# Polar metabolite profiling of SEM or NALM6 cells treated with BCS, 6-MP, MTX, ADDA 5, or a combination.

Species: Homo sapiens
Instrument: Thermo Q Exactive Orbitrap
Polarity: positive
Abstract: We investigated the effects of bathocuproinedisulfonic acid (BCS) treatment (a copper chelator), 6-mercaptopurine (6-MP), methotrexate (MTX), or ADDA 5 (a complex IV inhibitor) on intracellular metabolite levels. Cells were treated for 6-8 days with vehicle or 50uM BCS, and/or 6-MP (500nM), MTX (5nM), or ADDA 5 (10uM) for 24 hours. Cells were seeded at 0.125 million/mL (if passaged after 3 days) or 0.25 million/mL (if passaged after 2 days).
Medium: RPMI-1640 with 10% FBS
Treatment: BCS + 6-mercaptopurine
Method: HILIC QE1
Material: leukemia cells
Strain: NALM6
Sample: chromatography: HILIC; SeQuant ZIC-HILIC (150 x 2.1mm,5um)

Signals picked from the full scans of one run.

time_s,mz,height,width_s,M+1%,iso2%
346,240.109,5.1e5,24,-,-
346,116.066,3.0e5,8,-,-
346,200.055,2.7e5,22,-,-
346,124.051,1.9e5,16,-,-
346,158.092,1.3e5,26,-,-
346,384.104,1.0e5,32,-,-
346,147.055,9.5e4,19,-,-
346,167.045,7.1e4,10,-,-
346,88.021,6.4e4,10,-,-
347,182.044,5.5e5,19,-,-
347,336.139,4.6e5,18,-,-
347,242.124,3.6e5,19,-,-
347,804.942,1.7e5,39,-,-
347,211.180,1.1e5,19,-,-
347,146.117,9.8e4,13,-,-
347,150.026,8.8e4,19,-,-
347,150.127,7.4e4,11,-,-
349,124.096,2.6e5,21,-,-
349,399.163,1.1e5,11,-,-
349,205.191,1.0e5,13,-,-
349,169.977,8.5e4,11,-,-
350,166.072,6.0e5,18,-,-
350,116.074,2.6e5,14,-,-
350,116.077,1.1e5,10,-,-
350,152.082,1.1e5,14,-,-
350,116.104,1.0e5,14,-,-
350,306.129,7.1e4,10,-,-
352,397.145,7.2e5,19,16,-
352,386.162,3.4e5,59,-,-
352,722.509,3.0e5,67,-,-
352,410.374,2.2e5,61,-,-
352,428.384,2.1e5,69,-,-
352,116.037,1.2e5,10,-,-
352,332.171,1.2e5,14,-,-
352,134.081,1.1e5,13,-,-
352,363.139,1.0e5,10,-,-
352,173.165,1.0e5,10,-,-
352,305.141,8.5e4,13,-,-
352,260.185,7.3e4,11,-,-
354,518.256,7.5e5,66,-,-
354,157.097,3.1e5,29,-,-
354,288.118,2.7e5,51,-,-
354,408.971,2.6e5,22,-,-
354,228.086,2.5e5,18,-,-
354,392.166,2.1e5,11,-,-
354,396.161,1.6e5,11,-,-
354,176.139,1.1e5,29,-,-
354,456.916,8.7e4,13,-,-
354,852.886,8.3e4,10,-,-
355,197.000,8.1e5,21,-,-
355,181.028,5.2e5,34,-,-
355,199.001,3.6e5,21,-,-
355,165.051,2.3e5,34,-,-
355,503.230,1.9e5,59,-,-
355,320.078,1.7e5,11,-,-
355,140.002,1.5e5,35,-,-
355,231.108,1.5e5,8,-,-
355,200.996,1.4e5,26,-,-
355,204.995,9.2e4,10,-,-
357,401.028,5.0e5,14,-,-
357,248.150,2.4e5,10,-,-
357,180.086,1.6e5,6,-,-
357,267.097,9.8e4,13,-,-
358,297.069,2.4e5,21,-,-
360,298.053,7.4e5,13,-,-
360,120.060,6.9e5,6,-,-
360,328.077,6.6e5,13,-,-
360,343.113,6.6e5,19,-,-
360,228.050,5.5e5,14,-,-
360,116.066,4.3e5,24,-,-
360,325.064,4.0e5,8,-,-
360,274.080,4.0e5,8,-,-
360,316.113,3.6e5,34,-,-
360,172.024,2.9e5,13,-,-
360,540.091,2.8e5,13,-,-
360,138.076,2.3e5,13,-,-
360,470.139,2.3e5,11,-,-
362,199.071,9.6e5,14,-,-
362,419.129,9.2e5,14,-,-
362,306.081,9.1e5,18,-,-
362,219.097,9.0e5,14,-,-
362,271.092,8.9e5,14,-,-
362,206.102,8.9e5,19,-,-
362,258.060,8.4e5,21,-,-
362,340.113,7.7e5,14,-,-
362,452.075,7.1e5,13,-,-
362,286.103,7.1e5,14,-,-
362,403.079,6.8e5,13,-,-
362,317.097,6.2e5,10,-,-
362,341.097,5.5e5,18,-,-
362,415.097,5.5e5,16,-,-
362,445.108,4.7e5,8,-,-
362,357.092,4.5e5,18,-,-
362,375.103,4.3e5,19,-,-
362,282.083,4.2e5,11,-,-
362,414.096,4.1e5,13,-,-
362,403.097,4.1e5,16,-,-
362,238.082,4.0e5,19,-,-
362,279.058,3.9e5,21,-,-
362,396.085,3.8e5,14,-,-
362,424.080,3.6e5,10,-,-
362,405.113,3.5e5,98,-,-
362,244.093,3.4e5,14,-,-
362,356.108,3.3e5,69,-,-
362,269.112,3.2e5,26,-,-
362,242.113,3.2e5,21,-,-
362,186.039,3.1e5,11,-,-
362,423.048,3.0e5,13,-,-
362,120.071,2.9e5,8,-,-
362,311.086,2.9e5,50,-,-
362,416.129,2.8e5,13,-,-
362,373.124,2.8e5,29,-,-
362,519.259,2.6e5,82,-,-
362,426.113,2.5e5,10,-,-
362,172.152,2.4e5,133,-,-
362,474.063,2.4e5,8,-,-
362,388.134,2.4e5,16,-,-
362,384.103,2.3e5,6,-,-
362,242.077,2.2e5,11,-,-
362,283.092,2.2e5,18,-,-
362,314.098,2.1e5,14,-,-
362,332.097,2.0e5,14,-,-
362,330.129,2.0e5,22,-,-
362,143.045,2.0e5,13,-,-
362,291.082,1.9e5,21,-,-
362,224.102,1.9e5,14,-,-
362,264.107,1.8e5,10,-,-
362,414.113,1.8e5,8,-,-
363,204.086,9.5e5,56,-,-
363,215.055,9.3e5,27,-,-
363,344.108,6.9e5,14,-,-
363,164.055,6.7e5,67,-,-
363,169.060,5.9e5,18,-,-
363,319.065,5.8e5,18,-,-
363,302.098,5.7e5,18,-,-
363,109.039,5.0e5,13,-,-
363,640.035,5.0e5,8,-,-
363,329.097,4.9e5,11,-,-
363,201.050,4.7e5,19,-,-
363,146.081,4.6e5,24,-,-
363,121.062,4.5e5,14,-,-
363,371.108,4.5e5,14,-,-
363,438.060,4.2e5,19,-,-
363,316.065,4.0e5,19,-,-
363,75.075,4.0e5,29,-,-
363,389.118,4.0e5,13,-,-
363,512.096,3.9e5,13,-,-
363,380.091,3.8e5,18,-,-
363,362.108,3.8e5,27,-,-
363,557.117,3.8e5,11,-,-
363,438.124,3.7e5,14,-,-
363,313.066,3.7e5,13,-,-
363,385.087,3.7e5,13,-,-
363,379.106,3.6e5,29,-,-
363,372.139,3.4e5,16,-,-
363,396.113,3.4e5,11,-,-
363,378.103,3.4e5,26,-,-
363,360.140,3.2e5,29,-,-
363,182.092,3.2e5,26,-,-
363,425.140,3.2e5,13,-,-
363,390.102,3.1e5,34,-,-
363,342.129,3.1e5,46,-,-
363,296.123,3.0e5,13,-,-
363,297.108,3.0e5,11,-,-
363,346.124,3.0e5,19,-,-
363,476.036,2.8e5,10,-,-
363,255.097,2.8e5,26,-,-
363,255.061,2.7e5,27,-,-
363,118.050,2.7e5,29,-,-
363,95.060,2.5e5,45,-,-
363,117.067,2.5e5,50,-,-
363,151.086,2.5e5,42,-,-
363,370.124,2.4e5,30,-,-
363,121.081,2.4e5,26,-,-
363,539.107,2.3e5,13,-,-
363,151.050,2.3e5,8,-,-
363,367.059,2.2e5,13,-,-
363,241.117,2.2e5,29,-,-
363,268.092,2.1e5,8,-,-
363,345.129,2.0e5,30,-,-
363,285.107,1.9e5,13,-,-
365,120.069,4.7e5,21,-,-
365,317.047,4.2e5,21,-,-
365,319.113,3.6e5,74,-,-
365,177.065,3.5e5,53,-,-
365,231.116,2.2e5,14,-,-
365,345.092,2.0e5,32,-,-
365,176.081,1.8e5,19,-,-
365,302.134,1.6e5,13,-,-
366,137.034,1.8e5,10,-,-
368,256.081,9.0e5,24,-,-
368,156.065,6.9e5,34,-,-
368,395.129,5.1e5,11,-,-
368,506.256,4.1e5,16,-,-
368,301.102,3.3e5,72,-,-
368,690.014,3.2e5,13,-,-
368,328.111,3.1e5,51,-,-
368,140.034,3.0e5,90,-,-
368,150.102,2.9e5,27,-,-
368,166.050,2.9e5,38,-,-
